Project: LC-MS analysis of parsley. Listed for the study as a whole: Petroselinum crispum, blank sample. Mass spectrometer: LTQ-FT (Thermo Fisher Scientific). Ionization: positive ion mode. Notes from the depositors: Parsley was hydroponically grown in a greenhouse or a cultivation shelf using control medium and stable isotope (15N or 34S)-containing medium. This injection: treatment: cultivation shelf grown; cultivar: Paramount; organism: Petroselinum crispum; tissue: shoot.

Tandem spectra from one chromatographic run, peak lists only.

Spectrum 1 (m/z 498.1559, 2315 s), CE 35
strong (>30%): 193.088 306.172 352.139 480.355
medium (5-30%): 161.085 177.066 231.114 249.097 288.029 369.151

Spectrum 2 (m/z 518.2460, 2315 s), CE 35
strong (>30%): 163.092 500.333
medium (5-30%): 207.239 271.240 326.361 356.244 357.218 431.373 451.810 501.479

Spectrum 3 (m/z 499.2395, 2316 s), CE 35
strong (>30%): 277.102 306.120 307.237 353.176 455.371 481.308
medium (5-30%): 331.334 332.329 352.073 435.271

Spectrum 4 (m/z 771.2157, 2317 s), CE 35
strong (>30%): 301.131
medium (5-30%): 271.184 286.202
weak (<5%): 229.113 230.156 257.174 258.127 268.089 285.208

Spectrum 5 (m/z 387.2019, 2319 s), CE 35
strong (>30%): 207.122 224.967 369.296
medium (5-30%): 189.082 266.994 314.716 328.745 329.858 343.268
weak (<5%): 213.184

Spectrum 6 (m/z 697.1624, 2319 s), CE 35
strong (>30%): 287.158 535.109
medium (5-30%): 449.200
weak (<5%): 329.214 565.262 665.360 678.348 679.332

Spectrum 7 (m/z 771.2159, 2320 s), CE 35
strong (>30%): 301.111
medium (5-30%): 286.183
weak (<5%): 229.047 230.112 257.047 258.036 268.092 271.181

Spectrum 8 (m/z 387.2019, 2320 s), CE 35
strong (>30%): 207.121 208.132 226.074 370.187
medium (5-30%): 225.087 266.737 300.178 352.113 371.393 379.078

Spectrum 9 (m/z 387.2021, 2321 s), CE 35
strong (>30%): 207.059 224.923 369.160
medium (5-30%): 149.031 189.139 267.103
weak (<5%): 314.935 327.079 328.842 343.208

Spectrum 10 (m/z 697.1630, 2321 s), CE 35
strong (>30%): 287.179 535.208
medium (5-30%): 288.062 317.242 449.121 536.246 565.184 665.395 679.310
weak (<5%): 329.215

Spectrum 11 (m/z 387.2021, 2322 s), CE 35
strong (>30%): 207.022 208.169 225.992 369.273 370.307
medium (5-30%): 311.101 326.062 357.186 371.433 378.701

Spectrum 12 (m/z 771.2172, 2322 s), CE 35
strong (>30%): 301.099
medium (5-30%): 286.108
weak (<5%): 229.014 230.050 257.074 258.140 268.084 271.134 285.136

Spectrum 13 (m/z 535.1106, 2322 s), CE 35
strong (>30%): 287.113
medium (5-30%): 449.183
weak (<5%): 405.277 516.247 517.209

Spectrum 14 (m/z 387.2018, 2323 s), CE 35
strong (>30%): 207.072 224.982
medium (5-30%): 148.906 189.219 267.180 343.264 369.275
weak (<5%): 161.010 306.345 329.761

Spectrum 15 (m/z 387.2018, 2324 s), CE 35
strong (>30%): 208.133 370.049
medium (5-30%): 207.089 213.180 224.749 226.107 329.827 342.405 356.268 371.102

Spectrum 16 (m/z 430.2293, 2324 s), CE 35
strong (>30%): 207.083 317.073 386.806 388.171 413.355 414.251 415.315
medium (5-30%): 225.018 352.404 423.169

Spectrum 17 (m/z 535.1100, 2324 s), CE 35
strong (>30%): 287.072
medium (5-30%): 449.211
weak (<5%): 516.393 517.326

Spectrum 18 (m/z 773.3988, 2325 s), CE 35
strong (>30%): 301.133 302.132 303.180
medium (5-30%): 256.935 258.173 271.118 286.121 286.992
weak (<5%): 285.266 738.926

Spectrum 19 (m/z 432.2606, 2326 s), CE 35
strong (>30%): 207.148 209.162 224.945 386.346 386.954 388.215 415.348 422.723
medium (5-30%): 239.284 270.180

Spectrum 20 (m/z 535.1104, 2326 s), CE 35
strong (>30%): 287.063
medium (5-30%): 449.108
weak (<5%): 516.304 517.292

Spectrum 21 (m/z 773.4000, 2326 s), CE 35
strong (>30%): 301.148 302.187 303.244
medium (5-30%): 229.244 258.159 272.071 286.192 560.343 685.068 755.439

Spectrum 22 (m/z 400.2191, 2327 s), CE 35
strong (>30%): 295.044 382.431
medium (5-30%): 241.021 333.732 340.173 350.841 358.064 364.304 365.108 383.450

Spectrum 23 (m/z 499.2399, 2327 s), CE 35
strong (>30%): 308.183
medium (5-30%): 481.590 482.473
weak (<5%): 179.023 306.227 320.247 336.311 354.252 368.195 465.916

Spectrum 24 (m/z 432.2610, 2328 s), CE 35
strong (>30%): 149.049 161.074 207.221 386.379 387.116 388.370 401.133 413.370 414.206
medium (5-30%): 415.420

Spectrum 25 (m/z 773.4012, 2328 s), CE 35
strong (>30%): 301.051 302.136 303.235
medium (5-30%): 270.991 286.095 457.924 529.310 559.384 560.414 755.523

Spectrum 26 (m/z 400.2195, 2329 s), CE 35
strong (>30%): 251.041 258.764 295.047 311.923 340.186 363.296
medium (5-30%): 186.040 271.181 355.298 386.446

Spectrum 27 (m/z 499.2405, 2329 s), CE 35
strong (>30%): 308.196
medium (5-30%): 178.895 379.891 482.308
weak (<5%): 160.911 162.076 193.060 204.167 323.661 456.400

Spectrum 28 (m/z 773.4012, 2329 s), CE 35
strong (>30%): 301.165 302.165 543.522 551.918 561.196 598.126 702.063 722.168 723.252 755.378

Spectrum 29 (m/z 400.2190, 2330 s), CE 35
strong (>30%): 294.953 357.251 382.221 383.074
medium (5-30%): 221.231 238.251 279.233 319.350 355.253 391.032

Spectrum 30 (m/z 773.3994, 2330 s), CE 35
strong (>30%): 303.232 386.361 443.519 444.345 512.345 559.393 600.523 609.354 704.805 758.008

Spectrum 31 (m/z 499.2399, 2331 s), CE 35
strong (>30%): 308.174
medium (5-30%): 482.428
weak (<5%): 143.958 162.003 178.978 192.994 204.087 336.304 380.199 481.683

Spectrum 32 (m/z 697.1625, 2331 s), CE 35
strong (>30%): 287.238 289.087 536.201 559.164 680.320
medium (5-30%): 288.117 508.526 523.417 537.062 681.258

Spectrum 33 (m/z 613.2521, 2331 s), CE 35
strong (>30%): 595.270
medium (5-30%): 274.975 432.758 437.469 481.469 531.847 552.831 569.327 594.202 603.997

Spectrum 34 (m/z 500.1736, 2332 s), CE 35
strong (>30%): 308.179
medium (5-30%): 162.032 380.235 481.171 482.274
weak (<5%): 143.820 178.958 204.032 335.146 464.469

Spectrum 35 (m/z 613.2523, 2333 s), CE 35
strong (>30%): 275.161 595.361
medium (5-30%): 419.502 420.416 437.118 481.188 509.596 569.226 577.252 594.639

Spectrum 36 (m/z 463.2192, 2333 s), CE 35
strong (>30%): 419.346
medium (5-30%): 301.286 445.375
weak (<5%): 277.192 287.037 313.008 331.174 343.043 377.293 389.950

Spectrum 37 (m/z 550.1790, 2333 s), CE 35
strong (>30%): 230.963 249.006 301.124 302.334 339.014 389.134 406.948 424.888
medium (5-30%): 320.946 374.042

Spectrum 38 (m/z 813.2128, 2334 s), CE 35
strong (>30%): 271.126 433.087 519.136 650.884 651.584 681.284 698.403 794.283 795.325
medium (5-30%): 415.136

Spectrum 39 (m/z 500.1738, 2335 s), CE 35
strong (>30%): 308.091
medium (5-30%): 162.026 380.256 482.254
weak (<5%): 143.991 178.982 204.217 306.209 335.188 481.157

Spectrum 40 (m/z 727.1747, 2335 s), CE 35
strong (>30%): 317.136 479.049 565.170
medium (5-30%): 359.179 606.638 708.245 709.256
weak (<5%): 461.161 547.038 631.338

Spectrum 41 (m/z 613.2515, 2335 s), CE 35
strong (>30%): 595.240
medium (5-30%): 257.206 275.007 290.917 432.958 437.006 451.396 481.398 484.218 597.958

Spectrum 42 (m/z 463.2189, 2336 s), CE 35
strong (>30%): 301.251 419.349
medium (5-30%): 445.159
weak (<5%): 287.209 359.445 381.664 404.371 418.251 420.397 448.797

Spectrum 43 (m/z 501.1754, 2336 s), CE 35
strong (>30%): 308.103
medium (5-30%): 162.010 309.151 380.206 482.249
weak (<5%): 143.990 179.048 324.181 377.237 483.253

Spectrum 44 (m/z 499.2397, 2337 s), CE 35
strong (>30%): 463.056 481.278
medium (5-30%): 268.101 289.319 290.215 333.204 335.380 336.924 351.091 455.320

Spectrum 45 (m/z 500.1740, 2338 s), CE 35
strong (>30%): 308.081
medium (5-30%): 162.087 178.970 380.172 482.311
weak (<5%): 143.970 193.118 288.147 323.923 481.305

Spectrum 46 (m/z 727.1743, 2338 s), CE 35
strong (>30%): 317.207 479.102 565.099
medium (5-30%): 318.208 480.124 547.244 566.053 709.236
weak (<5%): 461.282 710.579

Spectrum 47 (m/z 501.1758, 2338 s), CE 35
strong (>30%): 308.102 309.191
medium (5-30%): 162.062 178.980 377.163 380.211 381.196 482.315 483.276
weak (<5%): 351.152

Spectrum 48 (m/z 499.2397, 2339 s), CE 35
strong (>30%): 333.329 335.123 337.368 412.365 424.135 455.388 463.245 481.385
medium (5-30%): 304.992 456.522

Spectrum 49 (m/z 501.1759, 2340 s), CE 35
strong (>30%): 308.135 309.188
medium (5-30%): 162.071 324.083 377.274 380.175 381.151 482.310 483.357
weak (<5%): 339.282

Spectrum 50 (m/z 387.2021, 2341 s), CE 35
strong (>30%): 209.136 227.042 371.219
medium (5-30%): 149.171 169.126 189.077 191.134 343.098 345.303 353.337

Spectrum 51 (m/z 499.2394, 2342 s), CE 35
strong (>30%): 335.166 412.492 481.303
medium (5-30%): 143.137 289.239 319.283 323.114 333.250 337.250 451.304

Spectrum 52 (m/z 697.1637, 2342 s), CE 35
strong (>30%): 287.144 449.105 535.189 565.246 665.299
medium (5-30%): 317.128 521.281 661.173 678.374 679.242

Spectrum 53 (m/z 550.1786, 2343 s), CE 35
strong (>30%): 301.115
medium (5-30%): 230.894 302.147 339.057 389.165 406.966 425.021 505.194
weak (<5%): 248.814 463.055

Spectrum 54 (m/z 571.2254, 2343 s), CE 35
strong (>30%): 377.017 395.170 406.898 424.965 527.169 552.433 553.281
medium (5-30%): 230.938 485.128 535.289

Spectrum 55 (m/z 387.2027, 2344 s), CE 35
strong (>30%): 213.200 315.368 329.127 330.034 343.253 368.391 369.247
medium (5-30%): 214.124 301.266 370.982

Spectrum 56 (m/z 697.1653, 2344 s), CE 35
strong (>30%): 287.118 449.206 534.979 665.462
medium (5-30%): 317.188 521.298 565.174 653.340 678.314 679.444

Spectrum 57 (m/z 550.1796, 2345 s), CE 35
strong (>30%): 301.102
medium (5-30%): 302.164 338.922 389.159 406.978 424.892 505.149
weak (<5%): 230.977 248.874 388.355

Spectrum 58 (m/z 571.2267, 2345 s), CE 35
strong (>30%): 395.023 527.256 552.325 553.236
medium (5-30%): 230.941 351.185 377.058 389.185 406.928 485.153

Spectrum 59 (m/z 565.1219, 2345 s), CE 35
strong (>30%): 317.147
medium (5-30%): 479.036
weak (<5%): 521.252 545.724 546.424 547.327

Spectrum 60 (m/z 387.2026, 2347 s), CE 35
strong (>30%): 213.130 214.207 315.274 329.141 343.209
medium (5-30%): 307.264 324.666 330.056 355.230 368.293

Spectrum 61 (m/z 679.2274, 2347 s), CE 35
strong (>30%): 311.202 323.178 341.108
medium (5-30%): 251.291 279.059 291.156 564.930 634.240 660.922 661.537

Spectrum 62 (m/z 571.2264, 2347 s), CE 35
strong (>30%): 376.920 395.129 407.011 424.753 527.195 552.381 553.206
medium (5-30%): 248.924 351.215 389.151

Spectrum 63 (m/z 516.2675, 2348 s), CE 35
strong (>30%): 437.783 472.295 498.325
medium (5-30%): 352.304 354.327 355.247 375.679 441.484 488.350 499.310

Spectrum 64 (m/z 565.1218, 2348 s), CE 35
strong (>30%): 317.102
medium (5-30%): 479.181 546.235
weak (<5%): 384.267 547.246

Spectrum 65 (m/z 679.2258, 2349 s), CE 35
strong (>30%): 311.250 323.187 661.233
medium (5-30%): 251.141 279.180 291.087 341.169 430.370 635.529 660.383

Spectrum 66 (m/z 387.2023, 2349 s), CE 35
strong (>30%): 213.140 315.296 329.011 329.803 343.379 369.343
medium (5-30%): 116.021 207.159 225.117 308.270

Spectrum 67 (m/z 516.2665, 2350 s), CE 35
strong (>30%): 268.187 309.315 354.330 449.958 470.362 489.309 498.303 501.423
medium (5-30%): 336.259 385.798

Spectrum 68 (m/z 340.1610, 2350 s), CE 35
strong (>30%): 207.034 248.899 322.688
medium (5-30%): 231.045 321.129 322.050
weak (<5%): 144.829 160.939 218.071 305.269

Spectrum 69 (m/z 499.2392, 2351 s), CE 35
strong (>30%): 308.117
medium (5-30%): 143.966 162.074 178.992 380.205 482.293
weak (<5%): 204.180 288.195 306.253 324.107

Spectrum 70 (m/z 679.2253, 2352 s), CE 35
strong (>30%): 311.194 323.166 341.228
medium (5-30%): 279.245 291.232 373.164 516.264 603.541 660.418 661.423

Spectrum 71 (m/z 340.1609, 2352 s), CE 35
strong (>30%): 207.016 248.888
medium (5-30%): 231.051 321.119
weak (<5%): 144.948 177.102 266.105 293.276 304.932 312.365

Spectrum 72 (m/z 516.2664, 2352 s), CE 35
strong (>30%): 340.865 354.379 386.419 473.419 498.040 499.317
medium (5-30%): 308.822 365.882 472.419 516.266

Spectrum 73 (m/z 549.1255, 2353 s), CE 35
strong (>30%): 301.083
medium (5-30%): 505.176
weak (<5%): 463.124 530.332 531.287

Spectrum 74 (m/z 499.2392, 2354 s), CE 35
strong (>30%): 308.215
medium (5-30%): 162.051 380.238 482.354
weak (<5%): 143.956 179.036 204.156 288.219 324.227 464.299

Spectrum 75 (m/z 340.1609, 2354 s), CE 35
strong (>30%): 207.037 248.873 322.731
medium (5-30%): 231.032 321.195
weak (<5%): 144.942 160.997 266.095 279.176 305.063

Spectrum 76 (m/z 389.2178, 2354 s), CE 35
strong (>30%): 371.228
medium (5-30%): 228.122 300.082 323.821 329.892 343.257 345.286 371.979 375.650 381.013

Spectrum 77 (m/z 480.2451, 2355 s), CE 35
strong (>30%): 380.206 435.500 436.214 462.366 470.832
medium (5-30%): 255.316 272.792 303.208 341.021 434.215

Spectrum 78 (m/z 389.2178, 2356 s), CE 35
strong (>30%): 227.076 371.258
medium (5-30%): 209.022 261.004 343.046 345.258 372.702 375.873 380.105 380.799

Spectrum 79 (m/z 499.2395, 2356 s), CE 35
strong (>30%): 308.126
medium (5-30%): 162.005 482.296
weak (<5%): 143.964 161.134 178.984 193.152 288.236 344.248 380.133

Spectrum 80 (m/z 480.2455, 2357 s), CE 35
strong (>30%): 380.272 436.254 462.206
medium (5-30%): 318.199 359.177 379.305 395.346 433.165 434.328 471.170

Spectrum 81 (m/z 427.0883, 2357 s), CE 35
strong (>30%): 178.950
medium (5-30%): 408.310 409.303
weak (<5%): 132.999 230.991 381.226 417.269 417.915

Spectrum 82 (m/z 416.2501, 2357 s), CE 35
strong (>30%): 237.130
medium (5-30%): 195.121 398.379
weak (<5%): 293.363 327.368 356.255 371.194 380.174 397.670

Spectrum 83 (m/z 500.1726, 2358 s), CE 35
strong (>30%): 308.088
medium (5-30%): 482.334
weak (<5%): 161.000 161.980 179.039 193.086 233.089 288.217 380.157

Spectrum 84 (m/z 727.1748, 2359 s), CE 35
strong (>30%): 317.223 479.113 565.173
medium (5-30%): 359.131 708.373
weak (<5%): 404.232 433.236 461.223 547.058 709.362

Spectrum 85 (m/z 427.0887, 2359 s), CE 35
strong (>30%): 178.935
medium (5-30%): 408.355 409.362
weak (<5%): 133.038 151.055 311.203 383.311 405.224

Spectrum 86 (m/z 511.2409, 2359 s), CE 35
strong (>30%): 425.165 475.239 493.403
medium (5-30%): 173.042 348.283 349.278 429.879 488.460 492.664 504.387

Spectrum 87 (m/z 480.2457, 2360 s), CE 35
strong (>30%): 380.379 436.380 462.209
medium (5-30%): 205.062 317.982 359.103 378.044 379.466 435.294 463.358

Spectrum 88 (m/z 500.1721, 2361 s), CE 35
strong (>30%): 308.109
medium (5-30%): 179.007
weak (<5%): 161.052 162.010 193.118 288.251 343.309 344.257 380.273 482.345

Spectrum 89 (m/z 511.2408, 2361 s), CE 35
strong (>30%): 331.225 379.160 425.298 492.724 493.413
medium (5-30%): 249.101 262.271 430.368 436.928 446.328

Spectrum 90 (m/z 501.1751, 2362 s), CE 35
strong (>30%): 308.110 309.130
medium (5-30%): 179.045 344.239 351.167 482.308 483.295
weak (<5%): 161.954 343.287 473.164

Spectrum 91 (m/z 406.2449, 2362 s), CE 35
strong (>30%): 388.335 397.213
medium (5-30%): 244.949 276.102 324.878 341.222 356.049 364.717 387.270 389.087

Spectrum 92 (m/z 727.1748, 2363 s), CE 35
strong (>30%): 317.173 479.202 565.098
medium (5-30%): 359.200 605.145 708.294 709.119
weak (<5%): 461.321 521.139 690.669

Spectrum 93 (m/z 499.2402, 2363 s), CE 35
strong (>30%): 335.240 481.254
medium (5-30%): 319.265 333.209 337.371 338.810 397.080 454.696 463.156 468.678

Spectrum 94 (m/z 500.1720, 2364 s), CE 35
strong (>30%): 308.104
medium (5-30%): 179.013 193.078 482.224
weak (<5%): 161.024 162.031 343.291 344.338

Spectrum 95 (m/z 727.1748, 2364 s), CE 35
strong (>30%): 317.209 479.109 565.147
medium (5-30%): 318.228 359.279 461.320 480.214 566.135 709.529 710.451

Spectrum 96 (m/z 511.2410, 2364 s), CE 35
strong (>30%): 329.227 349.335 467.227 493.272
medium (5-30%): 153.068 296.078 299.126 313.189 390.377 478.787

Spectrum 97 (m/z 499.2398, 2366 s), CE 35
strong (>30%): 335.277 481.289
medium (5-30%): 317.251 333.367 337.298 382.088 445.245 450.538 463.177 491.040

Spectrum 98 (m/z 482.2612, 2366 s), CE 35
strong (>30%): 464.283
medium (5-30%): 273.048 316.244 333.156 394.990 416.739 438.274 446.480 465.229 472.758

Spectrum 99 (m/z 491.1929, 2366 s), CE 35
strong (>30%): 297.313 316.267 429.413 447.462 455.459 473.381
medium (5-30%): 311.343 323.338 329.268 362.372

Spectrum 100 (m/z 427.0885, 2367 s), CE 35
strong (>30%): 179.027
medium (5-30%): 408.408
weak (<5%): 201.018 230.939 305.199 373.227 380.937 383.358 390.744 409.272

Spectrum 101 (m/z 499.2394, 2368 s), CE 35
strong (>30%): 335.162 481.311
medium (5-30%): 255.137 289.070 336.709 425.690 427.412 455.535 468.351 477.845

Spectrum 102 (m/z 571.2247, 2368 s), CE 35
strong (>30%): 231.109 377.120 395.174 449.251 450.247 552.314 553.116
medium (5-30%): 294.161 359.087 406.970

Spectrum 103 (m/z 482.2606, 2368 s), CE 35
strong (>30%): 464.194
medium (5-30%): 318.328 333.304 335.324 391.417 446.040 451.772 459.661 465.390 467.678

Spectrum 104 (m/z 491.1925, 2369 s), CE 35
strong (>30%): 446.383 447.334 461.222 473.326
medium (5-30%): 296.297 311.007 323.326 429.313 449.501 465.191

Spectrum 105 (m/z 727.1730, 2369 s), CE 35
strong (>30%): 317.098 479.144 565.103
medium (5-30%): 318.210 359.277 461.293 480.165 547.281 566.255 709.338

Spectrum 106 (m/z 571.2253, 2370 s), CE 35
strong (>30%): 377.124 395.116 406.981 424.714 449.381 450.381 552.244 553.067
medium (5-30%): 231.038 359.185

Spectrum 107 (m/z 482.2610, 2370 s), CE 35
strong (>30%): 334.987 463.427 464.253 465.384
medium (5-30%): 230.895 242.145 302.045 354.359 392.781 468.657

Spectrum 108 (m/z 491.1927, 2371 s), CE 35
strong (>30%): 315.230 473.348
medium (5-30%): 187.147 270.234 311.051 323.210 329.220 419.265 431.201 472.370

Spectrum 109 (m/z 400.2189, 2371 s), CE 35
strong (>30%): 250.928 295.029 381.469 382.385 383.191
medium (5-30%): 221.067 258.844 354.357 355.366 357.430

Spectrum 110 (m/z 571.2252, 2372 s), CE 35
strong (>30%): 377.081 395.028 424.794 449.255 552.202 553.236
medium (5-30%): 231.061 359.257 407.225 450.298

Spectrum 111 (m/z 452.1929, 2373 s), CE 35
strong (>30%): 270.149 288.171
medium (5-30%): 144.037 306.198 408.325
weak (<5%): 252.172 390.330

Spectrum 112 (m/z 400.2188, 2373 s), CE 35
strong (>30%): 295.019 390.716
medium (5-30%): 167.898 220.893 250.960 259.124 294.368 341.395 355.318 370.414

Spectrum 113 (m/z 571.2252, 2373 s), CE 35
strong (>30%): 230.947 394.857 424.474 450.366 451.192 553.482 554.188
medium (5-30%): 377.976 449.221 552.674

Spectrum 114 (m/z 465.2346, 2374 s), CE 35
strong (>30%): 447.353
medium (5-30%): 268.109 302.076 317.270 328.770 401.124 402.373 429.306 436.343 456.260

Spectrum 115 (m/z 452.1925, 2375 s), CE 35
strong (>30%): 270.160 288.153
medium (5-30%): 144.020 306.165 408.279
weak (<5%): 252.195 390.313

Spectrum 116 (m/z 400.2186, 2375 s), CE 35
strong (>30%): 295.133 382.400
medium (5-30%): 162.985 258.233 258.955 268.796 377.336 381.461 383.260 386.360

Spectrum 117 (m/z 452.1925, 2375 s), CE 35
strong (>30%): 270.165 288.189
medium (5-30%): 144.109 271.222 289.192 306.189 408.272
weak (<5%): 252.243 390.318 409.311

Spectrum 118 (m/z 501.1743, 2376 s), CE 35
strong (>30%): 308.071 309.160
medium (5-30%): 161.982 179.049 193.004 194.057 351.188
weak (<5%): 161.000 371.169 483.113
